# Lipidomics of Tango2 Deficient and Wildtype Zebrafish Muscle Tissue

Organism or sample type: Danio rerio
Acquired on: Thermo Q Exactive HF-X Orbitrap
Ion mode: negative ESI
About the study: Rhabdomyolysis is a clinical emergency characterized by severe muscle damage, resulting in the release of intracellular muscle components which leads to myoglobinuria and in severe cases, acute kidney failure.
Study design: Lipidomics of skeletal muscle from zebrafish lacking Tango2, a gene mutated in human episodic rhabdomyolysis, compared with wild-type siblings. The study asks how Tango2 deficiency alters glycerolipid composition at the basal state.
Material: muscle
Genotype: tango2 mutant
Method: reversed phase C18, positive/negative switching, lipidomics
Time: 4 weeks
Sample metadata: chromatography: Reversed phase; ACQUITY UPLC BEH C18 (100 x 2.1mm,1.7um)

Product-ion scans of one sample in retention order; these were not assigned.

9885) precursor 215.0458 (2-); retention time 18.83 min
(78.9179,3);(122.8932,4);(125.8725,100);(126.8806,7);(157.8626,26);(166.9918,4);(170.8706,3);(182.8593,13);(194.9879,7)

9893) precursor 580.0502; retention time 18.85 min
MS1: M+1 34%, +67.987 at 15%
(60.9386,1);(162.9324,1);(180.9333,1);(207.9638,1);(236.1741,1);(284.1016,1);(335.3020,1);(367.0353,8);(491.0500,1);(511.0460,1);(559.0370,2);(560.0406,2);(580.0502,100)

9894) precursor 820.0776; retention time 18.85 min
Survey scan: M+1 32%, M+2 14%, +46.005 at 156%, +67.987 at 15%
(59.8866,14);(60.9336,28);(60.9369,23);(286.3517,14);(820.0807,100)

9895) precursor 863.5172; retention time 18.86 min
(64.0303,19);(213.0142,29);(218.7467,100);(360.3045,22);(840.1538,23)

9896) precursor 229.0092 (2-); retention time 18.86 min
(60.5769,1);(61.9874,1);(80.9159,27);(92.9949,1);(99.9249,3);(100.1047,1);(100.9249,3);(125.8724,7);(138.9641,1);(142.9917,1);(150.9223,1);(157.8624,1);(174.0911,1);(181.8973,7);(182.9536,3);(184.8784,1);(185.8870,1);(186.8739,1);(188.9955,1);(202.8869,4);(204.8842,2);(209.0031,2);(211.1344,1);(219.3395,3);(229.0098,100);(246.9316,1)

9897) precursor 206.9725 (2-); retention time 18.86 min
(75.0022,5);(118.9922,49);(125.8725,19);(127.8695,34);(157.8625,5);(159.8596,8);(162.8384,15);(162.9824,100);(163.8465,15);(164.8956,5);(174.8608,7);(206.9718,24)

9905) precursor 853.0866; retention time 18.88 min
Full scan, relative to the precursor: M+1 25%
(90.0524,12);(211.7548,13);(213.0177,15);(215.7558,100);(215.7809,29);(519.4437,12);(737.7984,12);(742.2507,13);(853.0867,92)

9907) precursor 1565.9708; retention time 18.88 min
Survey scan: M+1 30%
(138.5738,32);(331.1990,51);(712.1874,100);(839.3724,47)

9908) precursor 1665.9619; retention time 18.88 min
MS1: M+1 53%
(142.7630,39);(301.7107,86);(438.1303,43);(461.7233,39);(702.1739,100);(872.5178,41);(1250.2189,43);(1305.9818,47)

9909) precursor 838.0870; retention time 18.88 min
(60.9347,100);(105.9204,35);(116.8697,42);(174.8615,36);(273.7191,40);(384.8772,37);(525.0657,51);(778.8085,43);(838.0869,64)

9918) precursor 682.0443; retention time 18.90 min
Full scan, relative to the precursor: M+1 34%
(143.0112,17);(213.0145,37);(215.9411,29);(227.2098,3);(229.0096,5);(301.7044,6);(453.0348,100);(650.0527,5);(682.0444,43)

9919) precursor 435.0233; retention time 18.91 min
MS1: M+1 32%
(60.9430,1);(152.9947,1);(174.9541,1);(327.0071,3);(333.3674,1);(347.0118,2);(367.0222,1);(374.9890,1);(395.0065,1);(415.0173,3);(435.0234,100)
